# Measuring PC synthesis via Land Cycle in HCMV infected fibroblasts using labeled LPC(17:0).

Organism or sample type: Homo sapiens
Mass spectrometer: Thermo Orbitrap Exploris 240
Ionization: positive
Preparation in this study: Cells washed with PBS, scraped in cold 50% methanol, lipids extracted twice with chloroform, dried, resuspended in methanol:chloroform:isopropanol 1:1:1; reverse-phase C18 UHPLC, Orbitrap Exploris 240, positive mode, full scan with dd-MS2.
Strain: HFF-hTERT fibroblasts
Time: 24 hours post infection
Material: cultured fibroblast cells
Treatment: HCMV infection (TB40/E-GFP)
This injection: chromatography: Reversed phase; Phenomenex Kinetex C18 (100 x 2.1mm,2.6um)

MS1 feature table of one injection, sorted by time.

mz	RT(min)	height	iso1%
251.0467	4.61	9.9e4	-
341.3049	4.61	6.1e4	-
213.0368	4.62	3.0e5	16
908.5502	4.62	1.4e5	63
225.0369	4.62	9.6e4	-
595.3801	4.62	7.9e4	-
865.5274	4.62	7.4e4	-
253.0681	4.62	6.5e4	-
271.0951	4.63	2.0e5	19
339.2893	4.63	1.6e5	-
526.4313	4.63	9.6e4	-
291.0813	4.63	6.8e4	-
608.3921	4.65	3.4e5	-
583.3240	4.65	1.5e5	32
623.3163	4.65	1.2e5	34
601.3346	4.65	6.5e4	-
226.0447	4.65	5.8e4	-
622.4075	4.66	2.9e5	32
864.5244	4.66	1.6e5	-
606.3764	4.66	1.1e5	32
377.3262	4.66	7.9e4	-
352.3209	4.69	1.3e5	-
288.9219	4.69	9.7e4	-
572.3708	4.69	9.3e4	42
443.4207	4.69	7.2e4	-
574.3501	4.70	2.7e5	35
820.4986	4.70	1.1e5	59
776.4726	4.70	9.6e4	42
698.4383	4.70	7.8e4	51
652.4182	4.70	6.0e4	45
620.3918	4.72	3.3e5	30
303.2318	4.72	1.0e5	23
524.3617	4.72	6.3e4	-
379.2380	4.72	5.7e4	-
508.3033	4.73	1.6e5	-
528.2448	4.73	1.6e5	33
674.4386	4.73	8.5e4	-
232.0756	4.73	7.7e4	-
552.3059	4.73	7.5e4	-
550.3503	4.74	4.6e5	31
430.3890	4.74	1.8e5	-
530.3240	4.74	1.3e5	-
532.3032	4.74	1.2e5	31
250.0862	4.74	1.0e5	-
389.3051	4.74	6.0e4	-
732.4463	4.74	5.7e4	45
636.4232	4.76	3.3e5	36
209.1172	4.76	1.9e5	-
312.3624	4.76	8.7e4	-
634.4075	4.78	3.1e5	48
367.2843	4.78	9.4e4	-
369.3839	4.78	7.8e4	-
548.3709	4.80	1.0e5	35
646.4075	4.80	7.1e4	-
654.4337	4.81	8.9e4	-
355.2817	4.81	8.3e4	-
258.2701	4.81	7.1e4	-
702.3993	4.81	6.0e4	-
666.4338	4.83	1.4e5	53
400.3785	4.83	1.2e5	-
339.2504	4.83	6.4e4	-
662.4388	4.87	3.1e5	42
698.4597	4.87	1.4e5	40
661.4914	4.87	9.9e4	34
760.5767	4.87	8.4e4	-
638.4025	4.87	7.9e4	44
716.5513	4.88	1.3e5	40
280.2633	4.88	6.8e4	-
510.3553	4.88	6.7e4	34
777.5436	4.88	6.1e4	84
755.5308	4.89	6.3e4	112
515.3867	4.91	3.6e5	25
660.4231	4.91	1.8e5	46
475.2970	4.91	9.3e4	-
390.3134	4.91	6.6e4	-
672.5253	4.92	1.4e5	34
733.5177	4.92	1.1e5	76
258.2700	4.92	8.2e4	-
711.5044	4.94	2.0e5	64
689.4915	4.96	2.7e5	74
628.4990	4.96	1.7e5	40
724.4752	4.96	1.4e5	47
371.1012	4.96	1.1e5	-
427.3029	4.96	7.1e4	-
667.4784	4.98	4.0e5	59
259.2419	4.98	2.8e5	-
542.2603	4.98	2.3e5	31
584.4730	4.98	2.3e5	30
450.9972	4.98	7.5e4	-
692.4491	4.98	6.0e4	54
645.4654	4.99	6.0e5	60
305.2474	4.99	3.4e5	24
324.3259	4.99	1.5e5	23
679.4174	4.99	1.3e5	56
427.3893	4.99	1.3e5	-
554.1755	4.99	1.1e5	44
428.3926	4.99	6.0e4	-
527.3001	4.99	5.9e4	-
695.3912	4.99	5.8e4	-
278.2453	5.00	5.3e5	-
511.5195	5.00	2.6e5	31
532.3396	5.00	2.5e5	-
287.2368	5.00	1.1e5	24
391.3207	5.00	1.0e5	-
480.3447	5.00	8.7e4	-
355.0698	5.00	8.4e4	-
678.4333	5.00	7.1e4	-
904.6917	5.00	6.4e4	54
327.2293	5.00	6.1e4	-
606.4126	5.00	5.9e4	-
686.4382	5.00	5.7e4	-
540.4469	5.02	2.3e5	-
574.3865	5.02	2.0e5	32
428.3733	5.02	1.9e5	29
374.3628	5.02	1.4e5	-
500.3945	5.02	1.4e5	45
758.5555	5.02	9.2e4	71
664.4180	5.02	7.0e4	-
257.2607	5.02	6.9e4	-
612.3384	5.02	6.6e4	-
862.6444	5.02	6.4e4	-
626.3541	5.02	6.4e4	-
260.2452	5.02	6.3e4	-
696.3781	5.02	6.2e4	-
654.3315	5.03	6.0e5	37
738.4251	5.03	3.3e5	35
554.3214	5.03	1.4e5	40
724.4097	5.03	9.9e4	40
576.3033	5.03	7.7e4	36
659.2868	5.05	1.6e5	-
694.4647	5.05	1.5e5	38
600.5193	5.05	1.3e5	43
279.2486	5.05	1.2e5	-
496.4207	5.05	9.9e4	-
533.3430	5.05	8.9e4	-
492.3236	5.05	6.7e4	-
818.6190	5.05	6.0e4	-
698.4366	5.05	6.0e4	-
579.4262	5.06	6.4e5	64
674.4384	5.06	2.6e5	43
532.4479	5.06	1.2e5	-
539.5509	5.06	8.5e4	-
508.3396	5.06	8.5e4	-
541.4503	5.06	7.8e4	-
570.9125	5.06	6.7e4	56
1140.8176	5.06	6.1e4	-
497.2790	5.06	6.0e4	-
774.5929	5.07	1.4e5	41
336.3259	5.07	1.3e5	-
530.3216	5.07	8.1e4	-
668.4493	5.07	7.5e4	-
508.3759	5.07	6.9e4	-
962.7337	5.07	5.9e4	-
557.4130	5.09	4.6e5	71
326.3052	5.09	2.0e5	24
354.3366	5.09	1.9e5	-
548.9002	5.09	8.6e4	-
286.3013	5.09	8.3e4	-
376.3183	5.09	7.9e4	-
726.4911	5.09	6.2e4	-
1097.7954	5.09	5.7e4	-
614.5350	5.10	5.8e5	46
622.4074	5.10	2.6e5	35
730.5668	5.10	1.8e5	28
1052.7651	5.10	1.5e5	47
572.4881	5.10	8.3e4	-
526.8869	5.10	7.6e4	-
452.3945	5.10	7.4e4	-
535.9017	5.11	1.9e5	-
504.3059	5.11	1.2e5	35
550.3865	5.11	1.1e5	-
551.3706	5.11	9.0e4	52
341.2685	5.11	7.6e4	-
526.2879	5.11	7.2e4	-
397.3312	5.13	2.2e5	-
482.3240	5.13	1.9e5	31
369.2401	5.13	8.8e4	-
357.2806	5.13	6.8e4	-
331.2842	5.14	5.4e5	25
513.3870	5.14	2.9e5	48
686.5406	5.14	2.2e5	32
374.3072	5.14	2.1e5	27
1008.7392	5.14	1.2e5	43
239.2369	5.14	1.1e5	-
423.2695	5.14	8.2e4	-
560.3344	5.14	7.3e4	-
378.2662	5.14	6.2e4	-
268.2633	5.14	5.9e4	-
397.2732	5.14	5.8e4	-
379.2626	5.16	2.0e5	19
700.4539	5.16	1.7e5	41
546.3528	5.16	1.4e5	26
602.3815	5.16	6.7e4	-
417.3363	5.16	6.0e4	-
566.3813	5.16	5.7e4	-
642.5146	5.17	2.1e5	43
304.2609	5.17	1.8e5	22
401.2445	5.17	1.7e5	32
257.2475	5.17	1.7e5	-
491.3740	5.17	1.5e5	78
